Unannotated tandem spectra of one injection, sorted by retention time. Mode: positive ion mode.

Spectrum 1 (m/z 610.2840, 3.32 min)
peak, m/e, relative abundance [%]
1, 166.0812, 50
2, 167.1331, 98
3, 175.1180, 38
4, 184.1744, 43
5, 219.0558, 28
6, 225.0551, 34
7, 225.0726, 34
8, 230.0970, 37
9, 242.1479, 45
10, 251.0919, 31
11, 279.0963, 34
12, 285.1196, 67
13, 336.1129, 38
14, 379.0876, 28
15, 449.0706, 29
16, 449.1205, 36
17, 449.1907, 43
18, 456.1143, 29
19, 459.2302, 37
20, 461.7379, 30
21, 469.7645, 34
22, 492.2283, 29
23, 492.5803, 33
24, 523.1989, 39
25, 592.2493, 50
26, 592.3022, 57
27, 593.2700, 45
28, 610.2830, 100

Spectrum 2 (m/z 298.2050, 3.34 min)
peak, m/e, relative abundance [%]
1, 93.0737, 13
2, 94.0641, 6
3, 97.0675, 6
4, 107.0845, 9
5, 112.1129, 100
6, 113.1139, 8
7, 113.1212, 9
8, 123.0837, 8
9, 127.0773, 14
10, 139.1020, 8
11, 145.1012, 5
12, 146.0618, 6
13, 147.0815, 5
14, 149.0207, 5
15, 156.1394, 8
16, 169.0815, 6
17, 169.1417, 6
18, 173.0788, 5
19, 182.1049, 5
20, 183.0958, 6
21, 199.0830, 7
22, 200.0726, 10
23, 207.1492, 10
24, 207.1595, 8
25, 211.0062, 7
26, 225.1618, 9
27, 235.1590, 5
28, 281.2258, 6

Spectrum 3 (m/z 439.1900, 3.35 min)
peak, m/e, relative abundance [%]
1, 70.0688, 2
2, 112.0899, 2
3, 128.0696, 3
4, 148.0168, 4
5, 149.0241, 6
6, 149.0322, 6
7, 150.0206, 2
8, 155.1066, 3
9, 178.0919, 3
10, 204.1177, 6
11, 207.0678, 27
12, 212.1738, 2
13, 232.1550, 2
14, 250.1536, 2
15, 257.1080, 2
16, 260.2004, 2
17, 265.1075, 100
18, 266.1109, 5
19, 273.1071, 2
20, 280.1588, 2
21, 291.0934, 3
22, 328.1343, 2
23, 357.0126, 3
24, 363.1662, 2
25, 379.1980, 2
26, 381.1603, 2
27, 422.2356, 3
28, 423.1195, 2

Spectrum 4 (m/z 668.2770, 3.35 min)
peak, m/e, relative abundance [%]
1, 175.0330, 5
2, 217.0948, 9
3, 251.0935, 100
4, 252.0969, 17
5, 273.1937, 6
6, 326.1518, 22
7, 340.1276, 7
8, 342.2049, 8
9, 373.2373, 11
10, 390.1743, 6
11, 402.8095, 9
12, 424.0748, 5
13, 479.1721, 9
14, 528.2452, 6
15, 530.0679, 11
16, 554.1807, 5
17, 576.1823, 6
18, 603.7089, 5
19, 607.1976, 6
20, 609.2072, 21
21, 609.2253, 11
22, 610.2121, 6
23, 610.2297, 13
24, 624.3423, 7
25, 625.1475, 5
26, 634.1918, 6
27, 651.2043, 11
28, 651.2832, 5

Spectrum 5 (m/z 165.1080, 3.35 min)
peak, m/e, relative abundance [%]
1, 75.0229, 11
2, 77.0362, 6
3, 81.0424, 6
4, 83.0612, 100
5, 83.0876, 16
6, 84.0403, 6
7, 84.0681, 6
8, 91.0522, 14
9, 91.0611, 8
10, 92.0505, 11
11, 92.0552, 12
12, 93.0602, 8
13, 103.0555, 6
14, 104.0589, 8
15, 107.0771, 9
16, 109.0710, 8
17, 116.0559, 5
18, 117.0676, 7
19, 119.0810, 10
20, 120.0768, 31
21, 121.0879, 8
22, 122.0916, 6
23, 124.0762, 7
24, 129.0501, 6
25, 131.0454, 8
26, 132.0594, 7
27, 135.0532, 8
28, 140.0454, 6

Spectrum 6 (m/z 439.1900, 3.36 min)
peak, m/e, relative abundance [%]
1, 95.0667, 3
2, 114.0547, 2
3, 114.0632, 2
4, 114.0903, 2
5, 114.1049, 3
6, 120.0775, 2
7, 149.0233, 3
8, 152.0637, 2
9, 161.1078, 2
10, 167.0821, 2
11, 175.0380, 2
12, 193.1361, 2
13, 207.0671, 38
14, 207.1651, 3
15, 237.1281, 2
16, 255.0779, 2
17, 265.1063, 100
18, 266.1107, 12
19, 323.1405, 2
20, 327.1375, 2
21, 350.1439, 3
22, 350.1760, 2
23, 354.1924, 2
24, 361.2021, 3
25, 380.1084, 2
26, 421.2271, 2
27, 422.2009, 3
28, 439.1866, 4

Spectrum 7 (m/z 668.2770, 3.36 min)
peak, m/e, relative abundance [%]
1, 99.0562, 23
2, 149.0399, 17
3, 167.0475, 11
4, 208.0725, 8
5, 251.0903, 100
6, 252.0975, 18
7, 259.1052, 10
8, 261.0574, 11
9, 263.0951, 16
10, 282.1465, 9
11, 285.0749, 11
12, 373.0070, 10
13, 377.9849, 9
14, 397.2650, 10
15, 414.2383, 9
16, 452.6606, 9
17, 461.4655, 13
18, 478.7256, 9
19, 541.9617, 9
20, 552.3240, 14
21, 564.3369, 10
22, 570.0954, 9
23, 572.2853, 9
24, 604.3134, 14
25, 609.2039, 14
26, 610.2293, 9
27, 629.9663, 9
28, 638.2703, 9

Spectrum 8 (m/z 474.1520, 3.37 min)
peak, m/e, relative abundance [%]
1, 169.0491, 1
2, 324.2322, 1
3, 345.1102, 1
4, 410.1786, 100
5, 411.1845, 15
6, 459.1620, 2

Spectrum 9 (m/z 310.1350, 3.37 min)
peak, m/e, relative abundance [%]
1, 70.0705, 2
2, 107.0465, 2
3, 112.1136, 3
4, 114.1066, 1
5, 119.0528, 5
6, 120.0898, 1
7, 123.0849, 2
8, 124.0737, 2
9, 124.1103, 1
10, 128.0657, 1
11, 132.0585, 2
12, 134.0995, 1
13, 135.0653, 2
14, 147.0435, 5
15, 147.0567, 3
16, 150.0369, 1
17, 167.0772, 1
18, 175.0370, 12
19, 175.0456, 15
20, 176.0421, 2
21, 177.0957, 2
22, 197.1321, 2
23, 207.0618, 9
24, 207.0728, 11
25, 217.1146, 3
26, 251.0912, 100
27, 292.1798, 1
28, 293.1332, 2

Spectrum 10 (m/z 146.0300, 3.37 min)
peak, m/e, relative abundance [%]
1, 64.9450, 2
2, 65.0396, 1
3, 75.0294, 1
4, 77.0387, 2
5, 89.0367, 2
6, 91.0548, 15
7, 101.0362, 25
8, 101.0412, 8
9, 102.0373, 2
10, 105.0676, 1
11, 116.0456, 1
12, 116.0604, 3
13, 117.0579, 5
14, 117.0676, 1
15, 118.0633, 7
16, 119.0583, 1
17, 127.0474, 2
18, 128.0499, 100
19, 129.0452, 2
20, 129.0511, 5
21, 129.0577, 3
22, 129.8462, 1
23, 130.0673, 4
24, 131.0575, 1
25, 131.0707, 5
26, 132.0559, 2
27, 132.0749, 1
28, 135.1182, 1

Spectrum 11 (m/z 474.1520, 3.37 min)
peak, m/e, relative abundance [%]
1, 110.0724, 2
2, 114.0961, 3
3, 135.0684, 2
4, 140.0922, 2
5, 155.1252, 2
6, 166.0989, 1
7, 169.0452, 2
8, 175.1181, 1
9, 180.0710, 2
10, 187.1434, 2
11, 200.1426, 1
12, 223.9424, 1
13, 231.0813, 1
14, 259.1215, 2
15, 261.1454, 1
16, 274.0868, 1
17, 286.0593, 3
18, 308.1120, 2
19, 312.1399, 1
20, 325.1140, 1
21, 332.2374, 2
22, 340.0995, 3
23, 410.1796, 100
24, 411.1377, 1
25, 411.1653, 2
26, 411.1853, 9
27, 416.1282, 1
28, 474.1451, 1

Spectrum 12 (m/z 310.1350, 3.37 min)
peak, m/e, relative abundance [%]
1, 70.0647, 3
2, 95.0856, 3
3, 101.0620, 4
4, 119.0518, 10
5, 121.0668, 4
6, 123.1027, 4
7, 136.0740, 3
8, 147.0362, 4
9, 147.0437, 5
10, 153.0573, 4
11, 175.0342, 12
12, 175.0420, 17
13, 175.0484, 6
14, 193.0516, 5
15, 196.0990, 6
16, 202.0927, 3
17, 205.0599, 3
18, 207.0633, 21
19, 210.1511, 4
20, 213.0988, 3
21, 228.1215, 3
22, 236.0808, 6
23, 246.1562, 4
24, 249.1556, 3
25, 251.0908, 100
26, 252.0949, 6
27, 278.0587, 5
28, 294.1262, 3

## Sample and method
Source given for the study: cover crops
Preparation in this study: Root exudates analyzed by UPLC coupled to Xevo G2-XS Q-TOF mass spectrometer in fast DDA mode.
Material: root exudate
Study: CoverCrop RootExudates LCMS/MS DDA
Tags: cover crops
MassIVE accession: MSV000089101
